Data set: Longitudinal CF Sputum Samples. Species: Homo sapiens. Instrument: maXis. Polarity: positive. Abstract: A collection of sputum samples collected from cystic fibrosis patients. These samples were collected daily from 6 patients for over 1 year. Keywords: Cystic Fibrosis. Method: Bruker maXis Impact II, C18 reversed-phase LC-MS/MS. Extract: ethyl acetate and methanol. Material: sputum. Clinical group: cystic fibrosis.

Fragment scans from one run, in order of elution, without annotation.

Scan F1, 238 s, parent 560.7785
132.1041 [22]; 178.0875 [18]; 223.1073 [100]; 231.1700 [35]; 251.1016 [93]; 252.1033 [17]; 270.1088 [18]; 287.1396 [27]; 370.1661 [14]; 380.1442 [87]; 381.1443 [27]; 398.1667 [89]; 399.1622 [14]; 434.2004 [17]; 452.2164 [16]; 469.2356 [14]; 493.2221 [16]; 497.2388 [29]

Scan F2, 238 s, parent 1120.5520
380.1431 [3]; 398.1740 [3]; 493.2281 [3]; 599.9590 [3]; 628.3239 [31]; 629.3298 [19]; 722.3033 [3]; 741.4147 [4]; 865.9171 [3]; 870.4377 [3]; 891.3745 [6]; 891.4254 [4]; 989.4139 [3]; 989.4711 [3]; 990.4608 [5]; 990.5168 [5]; 991.4526 [3]; 1120.5500 [100]

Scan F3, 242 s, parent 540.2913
129.1012 [9]; 138.0922 [6]; 166.0880 [15]; 173.1294 [100]; 201.1223 [24]; 212.1028 [9]; 230.1148 [7]; 233.0931 [7]; 263.1370 [9]; 264.1437 [9]; 277.1115 [11]; 278.1553 [7]; 288.1523 [6]; 297.1532 [8]; 326.1509 [9]; 378.8402 [6]; 455.2305 [7]; 499.9041 [6]

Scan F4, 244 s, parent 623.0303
129.0649 [27]; 173.1330 [26]; 186.1320 [24]; 199.1876 [37]; 211.1425 [32]; 215.1334 [28]; 280.1262 [21]; 316.1505 [22]; 345.2385 [32]; 374.0248 [21]; 389.2101 [33]; 455.9826 [26]; 477.9822 [48]; 500.0651 [21]; 540.0040 [88]; 545.2171 [21]; 568.2816 [21]; 623.0316 [100]

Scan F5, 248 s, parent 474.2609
86.1011 [47]; 104.0568 [24]; 129.1024 [55]; 136.0774 [100]; 147.1154 [46]; 166.0870 [44]; 201.1239 [28]; 243.1376 [27]; 251.0992 [36]; 253.1630 [84]; 270.1958 [28]; 278.1533 [97]; 279.0978 [27]; 292.2013 [25]; 383.2814 [31]; 391.2279 [25]; 426.3058 [26]; 470.8091 [27]

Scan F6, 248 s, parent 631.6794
86.0995 [7]; 104.0598 [12]; 110.0707 [10]; 130.0859 [15]; 147.1148 [19]; 160.1018 [8]; 173.1279 [21]; 173.1770 [7]; 230.1214 [7]; 278.1557 [34]; 498.2943 [11]; 513.7574 [8]; 539.9802 [9]; 540.0671 [9]; 561.7242 [8]; 561.8461 [8]; 628.3395 [7]; 631.6779 [100]

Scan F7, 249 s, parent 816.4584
159.0928 [14]; 272.1745 [28]; 287.1735 [23]; 297.1584 [17]; 300.1674 [31]; 315.1656 [32]; 400.2498 [19]; 428.2454 [25]; 456.2363 [14]; 483.2395 [22]; 501.2384 [29]; 586.3358 [28]; 596.3153 [32]; 614.3259 [32]; 615.3312 [26]; 699.4083 [13]; 727.4026 [24]; 816.4542 [100]

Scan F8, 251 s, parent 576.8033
120.0832 [41]; 132.1043 [12]; 184.0754 [9]; 213.0574 [8]; 219.1498 [100]; 247.1450 [38]; 288.2058 [9]; 298.1346 [9]; 300.1532 [21]; 329.1440 [12]; 344.1597 [11]; 362.2059 [10]; 417.2427 [9]; 418.2437 [10]; 564.3152 [20]; 567.7990 [8]; 569.6647 [8]; 576.8080 [35]

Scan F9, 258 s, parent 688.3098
104.0550 [39]; 157.1352 [9]; 159.0922 [100]; 170.0605 [12]; 213.1043 [8]; 240.0951 [59]; 290.1266 [12]; 301.1537 [33]; 302.1570 [11]; 318.1268 [13]; 371.1330 [20]; 371.1667 [11]; 499.7453 [8]; 518.9407 [8]; 520.7681 [8]; 529.2250 [20]; 557.2128 [19]; 558.2114 [12]

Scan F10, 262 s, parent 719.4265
246.0916 [55]; 341.2133 [37]; 358.2087 [20]; 359.1775 [100]; 427.2345 [24]; 440.2838 [29]; 458.2456 [24]; 472.2595 [50]; 473.2695 [22]; 543.3277 [30]; 554.2944 [25]; 554.3300 [23]; 571.3260 [91]; 572.3265 [33]; 573.3341 [22]; 710.9067 [20]; 717.4082 [21]; 719.4221 [83]

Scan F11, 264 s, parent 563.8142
129.1025 [93]; 173.1250 [58]; 197.1258 [69]; 254.1578 [100]; 262.0771 [66]; 294.1392 [79]; 302.1540 [74]; 313.1730 [71]; 379.2273 [62]; 397.2500 [68]; 407.2279 [77]; 408.2374 [90]; 419.7236 [61]; 425.2406 [94]; 452.7635 [59]; 456.7556 [76]; 485.7258 [62]; 538.6860 [66]

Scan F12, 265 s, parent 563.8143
173.1270 [60]; 185.0995 [48]; 188.1103 [57]; 197.1435 [42]; 240.1328 [41]; 254.1631 [70]; 284.1577 [57]; 294.1429 [47]; 312.1581 [100]; 342.6902 [43]; 364.9611 [40]; 370.1865 [42]; 373.2479 [65]; 379.2439 [56]; 391.7298 [48]; 397.2483 [39]; 401.2288 [49]; 407.2315 [100]

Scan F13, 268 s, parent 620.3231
132.1038 [27]; 201.0706 [20]; 207.1142 [53]; 227.0888 [21]; 235.1071 [100]; 288.2005 [30]; 330.0927 [23]; 410.2318 [22]; 417.2461 [22]; 424.9814 [19]; 432.9644 [20]; 434.8251 [22]; 482.4125 [28]; 530.2587 [18]; 532.2666 [22]; 541.7727 [21]; 563.2517 [25]; 617.8376 [26]

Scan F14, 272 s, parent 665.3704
147.1139 [6]; 173.1295 [100]; 174.1308 [8]; 201.1228 [29]; 201.1568 [4]; 202.1254 [8]; 212.1051 [8]; 260.1958 [6]; 375.1754 [4]; 428.2864 [27]; 429.2872 [6]; 442.2646 [6]; 488.7328 [5]; 587.3140 [7]; 591.3488 [16]; 592.3466 [7]; 645.8336 [7]; 659.0375 [5]

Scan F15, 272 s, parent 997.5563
239.1236 [6]; 325.0959 [8]; 331.2328 [6]; 339.1704 [9]; 783.8734 [7]; 792.6714 [7]; 804.2582 [7]; 840.8039 [9]; 848.7552 [8]; 849.1230 [6]; 857.2896 [6]; 864.6214 [8]; 942.5425 [9]; 954.8087 [8]; 960.1384 [8]; 993.5198 [10]; 995.9592 [6]; 997.5505 [100]

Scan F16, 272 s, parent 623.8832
84.0497 [2]; 187.1449 [12]; 188.1461 [4]; 216.1408 [2]; 272.1615 [4]; 276.1550 [2]; 295.1437 [5]; 303.1872 [2]; 357.1862 [2]; 408.2254 [2]; 616.2804 [2]; 622.0264 [100]

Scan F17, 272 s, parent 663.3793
136.0764 [10]; 173.1298 [100]; 201.1254 [45]; 229.1195 [10]; 288.1554 [11]; 375.1688 [9]; 409.2589 [10]; 428.2889 [36]; 429.2847 [13]; 457.7518 [9]; 509.2751 [13]; 540.3080 [8]; 587.3282 [15]; 589.3011 [13]; 591.3526 [40]; 592.3483 [16]; 622.3167 [8]; 645.3394 [12]

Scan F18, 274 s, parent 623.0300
155.0965 [28]; 157.1411 [33]; 185.1671 [24]; 187.1483 [51]; 213.1554 [24]; 227.0704 [26]; 247.1117 [23]; 298.1808 [23]; 437.7789 [24]; 472.4155 [25]; 477.9892 [47]; 539.9956 [90]; 541.0081 [54]; 547.2310 [23]; 558.0170 [31]; 585.7362 [25]; 611.4212 [26]; 623.0343 [100]

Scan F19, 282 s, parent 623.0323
88.0554 [22]; 144.0948 [23]; 189.1006 [28]; 229.1534 [22]; 267.9351 [22]; 287.9471 [37]; 291.9345 [30]; 352.1694 [21]; 405.7537 [22]; 416.9585 [21]; 453.4424 [27]; 475.9940 [43]; 478.0298 [21]; 540.0012 [100]; 560.0121 [23]; 583.6161 [23]; 610.7980 [23]; 623.0273 [87]

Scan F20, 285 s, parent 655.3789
184.1052 [21]; 212.1048 [42]; 246.0936 [64]; 297.1940 [24]; 325.1826 [39]; 341.2155 [24]; 359.1742 [69]; 440.2870 [37]; 442.2631 [100]; 443.2672 [43]; 444.2707 [20]; 458.2399 [48]; 472.2561 [75]; 509.2731 [26]; 543.3363 [25]; 571.3284 [98]; 572.3290 [31]; 622.3493 [35]

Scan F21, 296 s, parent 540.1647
157.0833 [8]; 160.0421 [14]; 191.0849 [8]; 208.1064 [11]; 273.1007 [9]; 276.1369 [20]; 307.1171 [9]; 360.8154 [9]; 364.1417 [14]; 378.1575 [16]; 379.1630 [21]; 383.1447 [9]; 394.1532 [14]; 411.1568 [29]; 421.1809 [8]; 449.1890 [100]; 450.1903 [16]; 540.1619 [68]

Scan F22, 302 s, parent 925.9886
132.9894 [3]; 164.9603 [3]; 215.1404 [3]; 373.1794 [3]; 450.2091 [3]; 590.3773 [3]; 770.7310 [3]; 770.8636 [3]; 800.0224 [3]; 828.9062 [3]; 832.0547 [3]; 837.4550 [3]; 871.7623 [3]; 901.9600 [3]; 922.0141 [100]; 922.1561 [4]; 923.0078 [47]; 924.0179 [15]

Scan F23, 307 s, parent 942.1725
161.0966 [66]; 198.0829 [82]; 337.1002 [91]; 349.1709 [80]; 450.2515 [57]; 540.5642 [76]; 563.3378 [91]; 703.8456 [83]; 797.9604 [60]; 826.6216 [65]; 837.8849 [64]; 843.7580 [57]; 847.3838 [87]; 935.5278 [61]; 935.8583 [69]; 938.7825 [66]; 940.0068 [62]; 942.1686 [100]

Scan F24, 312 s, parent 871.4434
245.1874 [8]; 267.1299 [24]; 279.1856 [9]; 332.2119 [8]; 344.2701 [9]; 382.1765 [13]; 539.7614 [8]; 614.3341 [8]; 670.3568 [18]; 763.8949 [8]; 777.8952 [18]; 778.9088 [15]; 785.3963 [9]; 852.4442 [13]; 860.4442 [20]; 860.9648 [14]; 861.4509 [12]; 871.4326 [100]

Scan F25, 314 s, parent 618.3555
175.0888 [39]; 231.1669 [100]; 272.9268 [34]; 407.1877 [37]; 448.0257 [45]; 492.1577 [39]; 494.5066 [45]; 494.7639 [34]; 503.2708 [36]; 522.2534 [46]; 540.1779 [36]; 542.8885 [38]; 546.2837 [42]; 547.4863 [33]; 553.3293 [52]; 583.6379 [34]; 600.8098 [49]; 614.3105 [39]

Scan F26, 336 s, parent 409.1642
150.0843 [12]; 164.0512 [8]; 165.1044 [9]; 166.0209 [12]; 168.0534 [7]; 172.0403 [39]; 190.0490 [100]; 191.0546 [11]; 209.0224 [11]; 229.0925 [9]; 247.9454 [9]; 251.9530 [8]; 264.9037 [8]; 265.0928 [10]; 306.0525 [9]; 311.0042 [12]; 331.2065 [10]; 335.1402 [28]

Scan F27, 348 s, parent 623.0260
86.0992 [25]; 111.0798 [18]; 234.1506 [18]; 263.0617 [18]; 264.2638 [28]; 282.2810 [87]; 302.8636 [19]; 328.9557 [22]; 346.0325 [24]; 443.2318 [20]; 455.9869 [26]; 475.9855 [34]; 477.9946 [23]; 520.1549 [23]; 540.0029 [100]; 558.0104 [82]; 562.2633 [18]; 623.0184 [30]

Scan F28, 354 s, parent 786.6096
109.1021 [9]; 110.0774 [5]; 136.0784 [6]; 184.0700 [28]; 244.1651 [4]; 265.2516 [10]; 267.2598 [6]; 352.2829 [11]; 380.9668 [5]; 387.1452 [4]; 419.2539 [5]; 493.9569 [5]; 577.9390 [6]; 603.5352 [24]; 604.5433 [9]; 605.5507 [100]; 606.5609 [8]; 727.0144 [5]

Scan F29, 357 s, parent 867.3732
85.1029 [2]; 229.1220 [2]; 237.2178 [3]; 437.1954 [14]; 453.1651 [100]; 454.1671 [22]; 454.2507 [3]; 455.1754 [10]; 455.2287 [3]; 456.1741 [3]; 512.1639 [3]; 594.8906 [2]; 603.5236 [2]; 604.5337 [6]; 605.5518 [7]; 665.4509 [2]; 831.0121 [2]; 841.3704 [2]

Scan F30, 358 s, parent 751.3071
93.0727 [4]; 109.1027 [5]; 110.0755 [4]; 131.0826 [4]; 184.0757 [9]; 215.1299 [4]; 337.2442 [4]; 361.2685 [15]; 393.2698 [4]; 416.9526 [5]; 422.2075 [5]; 437.1915 [100]; 437.2704 [6]; 438.2046 [15]; 439.1964 [5]; 606.5662 [4]; 734.9175 [4]; 739.9406 [4]

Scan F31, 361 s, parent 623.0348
120.0879 [14]; 257.0804 [10]; 339.7147 [10]; 341.2994 [9]; 367.1588 [12]; 367.1913 [9]; 408.9362 [9]; 437.1930 [100]; 438.2004 [31]; 451.1400 [10]; 482.3140 [11]; 507.4624 [10]; 511.4975 [11]; 532.2849 [9]; 539.9989 [9]; 541.0382 [14]; 604.2636 [10]; 605.5424 [9]

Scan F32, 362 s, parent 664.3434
123.0443 [9]; 136.0812 [7]; 187.1485 [7]; 249.1467 [7]; 274.0948 [6]; 365.1299 [6]; 406.2050 [7]; 437.1910 [100]; 438.1957 [27]; 447.2557 [6]; 450.7271 [6]; 469.4010 [7]; 527.1249 [7]; 564.6778 [6]; 606.0383 [8]; 617.6946 [8]; 618.7616 [7]; 664.3495 [8]

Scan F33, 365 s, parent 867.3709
437.1873 [4]; 438.1991 [2]; 453.1657 [100]; 454.1679 [30]; 455.1720 [13]; 604.5301 [3]; 605.5416 [4]; 606.5458 [2]

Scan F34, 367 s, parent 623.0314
120.0895 [30]; 136.0783 [57]; 221.1364 [33]; 259.0374 [26]; 263.0898 [32]; 310.9871 [27]; 355.1414 [26]; 357.1829 [31]; 495.4781 [35]; 530.0781 [28]; 540.0162 [38]; 550.2349 [41]; 551.2378 [29]; 579.2144 [30]; 580.2300 [31]; 582.3071 [27]; 621.3054 [27]; 623.0394 [100]

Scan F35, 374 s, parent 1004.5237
136.0763 [25]; 283.1296 [100]; 284.1313 [18]; 295.1067 [13]; 394.1707 [12]; 396.1488 [14]; 414.1698 [78]; 415.1714 [19]; 513.2357 [29]; 701.2984 [15]; 866.8012 [19]; 867.1453 [19]; 910.4802 [19]; 910.8174 [14]; 911.8262 [12]; 964.8315 [14]; 999.1858 [13]; 1004.5315 [14]

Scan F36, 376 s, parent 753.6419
101.0717 [20]; 136.0805 [34]; 187.1415 [16]; 215.1417 [23]; 283.1282 [38]; 284.1266 [19]; 337.1033 [25]; 337.2669 [26]; 343.1980 [27]; 361.2715 [100]; 362.2730 [26]; 392.2945 [49]; 414.1717 [20]; 437.1862 [29]; 611.5357 [40]; 612.5361 [16]; 613.5468 [46]; 614.5615 [26]

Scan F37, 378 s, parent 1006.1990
104.0522 [13]; 136.0770 [9]; 267.1182 [13]; 283.1284 [74]; 295.1041 [11]; 343.1947 [17]; 414.1696 [100]; 415.1769 [19]; 416.1694 [8]; 513.2360 [27]; 774.4236 [8]; 866.8010 [22]; 867.4986 [10]; 910.4726 [19]; 965.1647 [15]; 965.8113 [12]; 1004.1668 [8]; 1004.5127 [10]

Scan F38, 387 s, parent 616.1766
138.0584 [8]; 142.0940 [5]; 210.0753 [6]; 223.0968 [6]; 264.2676 [31]; 265.2669 [11]; 280.8189 [6]; 299.2010 [7]; 351.9954 [7]; 361.0685 [6]; 400.2164 [7]; 484.3051 [6]; 509.9189 [5]; 555.1678 [8]; 557.1605 [31]; 558.1580 [12]; 614.1927 [15]; 616.1755 [100]

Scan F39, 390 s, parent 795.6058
159.0858 [7]; 184.0736 [100]; 185.0747 [11]; 186.1257 [6]; 213.0884 [6]; 281.0897 [6]; 340.2924 [7]; 342.3046 [9]; 356.3221 [8]; 367.2052 [6]; 381.1781 [7]; 542.2763 [6]; 605.5394 [13]; 606.5507 [49]; 607.5515 [45]; 608.5522 [10]; 644.2443 [6]; 795.6105 [8]

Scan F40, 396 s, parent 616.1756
123.0422 [3]; 129.1202 [2]; 221.0800 [3]; 235.1258 [3]; 253.2706 [3]; 282.2844 [9]; 300.2894 [3]; 333.9773 [3]; 353.2153 [4]; 467.2075 [3]; 473.4740 [2]; 534.3248 [3]; 555.1749 [4]; 557.1642 [36]; 558.1661 [12]; 559.1558 [3]; 614.1822 [4]; 616.1757 [100]

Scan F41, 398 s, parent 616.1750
137.0717 [2]; 138.0536 [3]; 144.0708 [2]; 168.0701 [2]; 203.0025 [2]; 264.2668 [4]; 317.2124 [2]; 475.2079 [2]; 498.1583 [3]; 544.1690 [2]; 555.1683 [5]; 557.1589 [41]; 557.9514 [2]; 558.1611 [18]; 559.1637 [4]; 575.7034 [2]; 614.1774 [5]; 616.1738 [100]

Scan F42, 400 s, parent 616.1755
125.0027 [2]; 138.0546 [2]; 175.0305 [2]; 184.0805 [3]; 212.1047 [2]; 264.2655 [8]; 265.2814 [3]; 282.2805 [3]; 454.0958 [2]; 498.1440 [3]; 543.1468 [2]; 544.1477 [2]; 557.1605 [40]; 557.2314 [2]; 558.1620 [10]; 559.1705 [2]; 614.1790 [7]; 616.1750 [100]

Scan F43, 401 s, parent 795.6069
123.0790 [6]; 175.1342 [4]; 184.0741 [100]; 184.1478 [5]; 186.0759 [7]; 247.2436 [4]; 265.2516 [6]; 283.1450 [5]; 341.2893 [6]; 348.1530 [4]; 605.5444 [11]; 606.5468 [26]; 607.5544 [23]; 608.5627 [13]; 653.5497 [4]; 655.5651 [14]; 656.5724 [4]; 795.6070 [7]

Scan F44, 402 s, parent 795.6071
95.0951 [5]; 109.1075 [4]; 110.1086 [5]; 111.0831 [4]; 184.0747 [100]; 185.0801 [7]; 265.2470 [6]; 266.2603 [5]; 319.1571 [5]; 518.3226 [6]; 526.3015 [5]; 563.1429 [5]; 605.5404 [7]; 606.5504 [45]; 607.5512 [33]; 655.5666 [8]; 656.5802 [6]; 685.7180 [4]

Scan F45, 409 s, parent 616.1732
144.0683 [11]; 162.0461 [9]; 179.0953 [8]; 185.0755 [10]; 204.0857 [11]; 252.2717 [12]; 264.2684 [46]; 265.2717 [9]; 284.2946 [11]; 397.1750 [9]; 428.3652 [10]; 475.2112 [9]; 476.2044 [11]; 484.2800 [9]; 556.1786 [9]; 557.1525 [31]; 558.1802 [9]; 616.1737 [100]

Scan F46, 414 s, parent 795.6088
79.0567 [3]; 98.9885 [3]; 111.0852 [3]; 149.1367 [5]; 184.0744 [100]; 185.0799 [3]; 265.2479 [4]; 268.2653 [3]; 339.2839 [3]; 340.2920 [3]; 605.5502 [7]; 606.5560 [21]; 607.5612 [12]; 608.5551 [6]; 609.5546 [3]; 653.5481 [5]; 656.5859 [3]; 778.9351 [3]

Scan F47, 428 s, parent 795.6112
95.0885 [6]; 121.1001 [3]; 150.1493 [2]; 184.0731 [100]; 185.0785 [10]; 195.0099 [2]; 265.2500 [3]; 268.2717 [2]; 339.2964 [2]; 352.2891 [4]; 606.5538 [24]; 607.5577 [22]; 608.5544 [2]; 640.2565 [2]; 653.5513 [3]; 655.5476 [3]; 762.2333 [2]; 795.6121 [5]

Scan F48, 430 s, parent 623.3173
86.0989 [24]; 150.1039 [23]; 223.1625 [25]; 264.2674 [100]; 265.0164 [24]; 269.9390 [20]; 281.0998 [23]; 309.9504 [22]; 339.8560 [20]; 341.2891 [35]; 365.1307 [40]; 413.9751 [22]; 443.2497 [61]; 444.2512 [36]; 461.2689 [27]; 511.1225 [21]; 540.0110 [36]; 558.0268 [35]

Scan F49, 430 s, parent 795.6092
125.0026 [2]; 184.0735 [100]; 185.0801 [7]; 203.1840 [3]; 251.0896 [3]; 253.1026 [3]; 340.2899 [3]; 438.2536 [2]; 603.5236 [2]; 605.5495 [9]; 606.5488 [21]; 607.5577 [22]; 608.5651 [6]; 653.5879 [2]; 655.5696 [3]; 763.4838 [2]; 792.4733 [2]; 795.6130 [3]

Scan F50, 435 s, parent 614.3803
81.0687 [11]; 115.0433 [9]; 138.0581 [66]; 144.0642 [11]; 168.0630 [17]; 184.0756 [10]; 186.0786 [17]; 196.0717 [9]; 204.0874 [62]; 264.2689 [100]; 265.2717 [9]; 282.2726 [9]; 287.3153 [10]; 366.1351 [10]; 491.4897 [10]; 502.4950 [20]; 503.2104 [8]; 520.5045 [34]

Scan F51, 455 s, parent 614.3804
126.0575 [14]; 138.0560 [100]; 168.0660 [35]; 169.0721 [8]; 186.0754 [34]; 204.0863 [42]; 252.2650 [12]; 264.2679 [85]; 265.2701 [28]; 282.2810 [19]; 366.1391 [14]; 367.1381 [7]; 502.5031 [25]; 503.4957 [14]; 504.5066 [7]; 520.5058 [41]; 521.5129 [33]; 522.5146 [8]

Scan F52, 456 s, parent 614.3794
138.0550 [100]; 140.0666 [8]; 168.0655 [57]; 169.0687 [15]; 186.0721 [17]; 204.0863 [51]; 205.0912 [7]; 206.0909 [7]; 252.2682 [7]; 264.2656 [88]; 265.2724 [16]; 282.2755 [15]; 366.1388 [31]; 490.4930 [11]; 502.5002 [31]; 505.5123 [7]; 520.5064 [74]; 521.5103 [24]

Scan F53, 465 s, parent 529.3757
121.1026 [3]; 125.0042 [4]; 162.9471 [4]; 281.2628 [4]; 287.1546 [4]; 293.2054 [4]; 341.3044 [9]; 359.2637 [5]; 361.2046 [4]; 361.2906 [5]; 361.3529 [3]; 391.0146 [3]; 467.3270 [4]; 482.3435 [5]; 511.3619 [9]; 512.3593 [5]; 513.3496 [4]; 529.3730 [100]

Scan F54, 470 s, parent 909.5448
126.1023 [11]; 184.0818 [24]; 283.0188 [100]; 331.1880 [10]; 342.3111 [8]; 523.2028 [10]; 625.5064 [10]; 627.5252 [17]; 628.5380 [32]; 629.5239 [11]; 630.5485 [16]; 631.5630 [9]; 649.5178 [15]; 650.5302 [14]; 651.5303 [8]; 663.4485 [9]; 907.5372 [12]; 909.5545 [52]

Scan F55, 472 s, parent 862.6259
95.0921 [18]; 184.0770 [35]; 185.0738 [11]; 204.0862 [35]; 264.2640 [15]; 282.2837 [18]; 283.0147 [28]; 337.2716 [12]; 340.2848 [12]; 366.1387 [14]; 520.5066 [43]; 601.5137 [20]; 602.5292 [13]; 603.5422 [100]; 604.5374 [59]; 605.5556 [46]; 606.5606 [15]; 846.6255 [11]

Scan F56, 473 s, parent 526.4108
82.0750 [7]; 84.0485 [7]; 89.0657 [14]; 102.0939 [19]; 123.1184 [25]; 133.0871 [18]; 181.1296 [6]; 237.1204 [6]; 255.2281 [48]; 256.2296 [9]; 279.1219 [6]; 312.2887 [100]; 313.2893 [32]; 338.3012 [8]; 341.3027 [18]; 342.3069 [7]; 455.3762 [6]; 526.4109 [13]

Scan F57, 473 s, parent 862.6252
184.0744 [44]; 264.2670 [32]; 265.2559 [12]; 502.2249 [8]; 502.4944 [12]; 520.4958 [19]; 520.5212 [17]; 521.5034 [9]; 563.5390 [15]; 599.4941 [12]; 601.5200 [17]; 603.5298 [100]; 604.5378 [47]; 605.5474 [56]; 606.5494 [33]; 607.5517 [8]; 773.4981 [11]; 844.6233 [20]

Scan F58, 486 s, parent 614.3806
99.1142 [9]; 117.0652 [8]; 126.0553 [17]; 138.0560 [100]; 168.0646 [54]; 168.1192 [11]; 186.0757 [21]; 204.0914 [56]; 264.2681 [64]; 265.2748 [20]; 282.2701 [9]; 283.2798 [11]; 366.1373 [13]; 490.5016 [8]; 502.4938 [13]; 503.5062 [8]; 520.5049 [48]; 521.5193 [21]

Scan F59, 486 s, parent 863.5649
111.0835 [8]; 123.1406 [7]; 184.0770 [31]; 186.1317 [9]; 239.2518 [8]; 264.2591 [10]; 265.2665 [8]; 287.2439 [7]; 405.1929 [7]; 475.1888 [7]; 502.4928 [14]; 520.5095 [24]; 521.5119 [19]; 601.5141 [20]; 603.5302 [100]; 604.5289 [33]; 605.5472 [72]; 606.5703 [20]

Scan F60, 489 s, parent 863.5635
134.0972 [6]; 184.0730 [33]; 185.0789 [9]; 205.0847 [7]; 247.0573 [7]; 264.2673 [41]; 265.2618 [9]; 325.0081 [7]; 503.4995 [8]; 520.5020 [20]; 603.5308 [100]; 604.5395 [60]; 605.5411 [43]; 606.5635 [15]; 771.3713 [7]; 775.5129 [6]; 794.4964 [6]; 817.4897 [6]
